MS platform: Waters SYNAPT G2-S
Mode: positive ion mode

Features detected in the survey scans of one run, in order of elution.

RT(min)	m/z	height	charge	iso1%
4.33	125.042	2.5e2	-	-
4.35	414.525	1.6e2	-	-
4.35	541.586	1.9e2	-	-
4.36	159.130	8.3e1	-	-
4.37	530.599	3.7e2	2	79
4.37	183.125	2.9e2	-	-
4.38	172.956	2.0e2	-	-
4.38	405.560	1.7e2	-	-
4.39	403.531	2.5e2	-	-
4.39	210.123	1.8e2	-	-
4.40	384.560	4.5e2	-	-
4.40	686.102	4.3e2	-	-
4.40	365.103	4.2e2	-	-
4.40	962.185	4.2e2	-	-
4.40	736.056	4.1e2	-	-
4.40	150.127	3.2e2	-	-
4.40	562.577	1.4e2	-	-
4.44	427.068	2.4e2	-	-
4.44	769.071	1.8e2	-	-
4.44	338.963	1.2e2	-	-
4.46	187.139	1.8e2	-	-
4.47	744.042	2.3e2	-	-
4.48	507.979	2.6e2	-	-
4.48	149.038	2.6e2	-	-
4.50	853.092	1.2e2	-	-
4.50	243.089	1.2e2	-	-
4.52	426.566	4.4e2	-	-
4.52	767.561	3.6e2	-	-
4.52	384.564	3.5e2	2	74
4.53	767.074	4.2e2	-	-
4.53	429.023	1.2e2	-	-
4.54	363.073	3.0e2	-	-
4.54	374.537	2.4e2	-	-
4.54	194.127	2.2e2	-	-
4.55	726.060	4.6e2	-	-
4.55	562.581	3.3e2	-	-
4.55	365.105	2.7e2	-	-
4.55	171.161	2.5e2	-	-
4.55	382.523	2.0e2	-	-
4.55	591.025	1.7e2	-	-
4.58	136.947	3.5e2	-	-
4.58	477.003	1.9e2	-	-
4.59	198.988	2.2e2	-	-
4.59	137.080	2.1e2	-	-
4.60	769.082	2.1e2	-	-
4.60	136.944	1.7e2	-	-
4.60	619.592	1.4e2	-	-
4.60	243.123	1.1e2	-	-
4.60	157.989	9.1e1	-	-
4.64	342.096	1.2e2	-	-
4.66	685.101	2.6e2	-	-
4.66	355.570	2.0e2	-	-
4.66	105.008	1.3e2	-	-
4.67	158.026	2.2e2	-	-
4.69	128.968	2.4e2	-	-
4.70	187.156	3.7e2	-	-
4.70	217.115	2.4e2	-	-
4.71	99.995	4.4e2	-	-
4.73	214.964	3.7e2	-	-
4.73	149.038	2.5e2	-	-
4.73	172.957	2.0e2	-	-
4.73	562.581	2.0e2	-	-
4.73	142.049	1.8e2	-	-
4.74	240.995	4.2e2	-	-
4.74	345.082	4.1e2	-	-
4.74	507.988	3.0e2	-	-
4.74	410.023	2.0e2	-	-
4.74	157.058	1.9e2	-	-
4.74	802.075	1.5e2	-	-
4.74	125.040	2.0e2	-	-
4.74	130.948	1.5e2	-	-
4.75	171.162	4.4e2	-	-
4.75	101.024	2.0e2	-	-
4.75	199.192	2.0e2	-	-
4.75	85.011	9.1e1	-	-
4.78	802.085	4.3e2	-	-
4.78	677.100	3.1e2	-	-
4.79	154.136	3.4e2	-	-
4.79	478.736	3.2e2	-	-
4.79	965.742	3.0e2	-	-
4.79	210.120	2.8e2	-	-
4.79	769.076	2.2e2	-	-
4.79	513.591	1.5e2	-	-
4.85	512.081	4.4e2	-	-
4.85	450.008	2.4e2	-	-
4.85	126.037	2.1e2	-	-
4.85	507.978	1.3e2	-	-
4.88	379.067	4.8e2	-	-
4.88	732.059	3.3e2	-	-
4.88	710.573	2.9e2	-	-
4.88	206.149	2.7e2	-	-
4.91	480.403	3.2e2	-	-
4.91	177.140	3.1e2	-	-
4.91	747.042	2.5e2	-	-
4.91	466.083	2.0e2	-	-
4.91	727.063	1.6e2	-	-
4.95	505.142	4.4e2	-	-
4.95	708.114	3.3e2	-	-
4.95	694.093	1.8e2	-	-
4.98	747.029	4.2e2	-	-
